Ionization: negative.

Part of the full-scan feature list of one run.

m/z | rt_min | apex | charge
1011.028 | 4.44 | 1.6e3 | -
557.010 | 4.44 | 1.1e3 | -
446.545 | 4.44 | 1.0e3 | 1
449.039 | 4.44 | 9.7e2 | -
604.930 | 4.44 | 8.4e2 | 1
602.930 | 4.44 | 6.1e2 | -
509.045 | 4.44 | 5.8e2 | -
601.932 | 4.44 | 5.3e2 | -
875.156 | 4.44 | 4.9e2 | 1
603.932 | 4.44 | 4.6e2 | -
1487.091 | 4.44 | 4.6e2 | -
598.933 | 4.44 | 4.3e2 | 1
622.942 | 4.44 | 4.3e2 | -
1008.024 | 4.44 | 4.3e2 | -
1114.175 | 4.44 | 4.1e2 | -
1015.023 | 4.44 | 3.9e2 | -
977.092 | 4.44 | 3.5e2 | -
1079.988 | 4.44 | 3.3e2 | -
478.706 | 4.44 | 3.3e2 | -
481.057 | 4.44 | 3.1e2 | -
997.034 | 4.44 | 2.4e2 | -
624.940 | 4.44 | 2.3e2 | -
446.365 | 4.44 | 1.9e2 | -
979.081 | 4.44 | 1.9e2 | -
283.987 | 4.44 | 1.9e2 | -
1459.080 | 4.44 | 1.8e2 | -
616.944 | 4.44 | 1.8e2 | -
259.004 | 4.44 | 1.7e2 | -
383.042 | 4.44 | 1.6e2 | -
961.114 | 4.44 | 1.5e2 | -
639.104 | 4.44 | 1.5e2 | -
1616.975 | 4.44 | 1.4e2 | -
669.865 | 4.44 | 6.6e1 | -
449.273 | 4.44 | 6.4e1 | -
567.920 | 4.44 | 5.4e1 | -
243.843 | 4.44 | 4.6e1 | -
1161.911 | 4.44 | 4.2e1 | -
1108.993 | 4.46 | 6.4e2 | -
1110.993 | 4.46 | 4.6e2 | 1
1087.187 | 4.46 | 3.8e2 | -
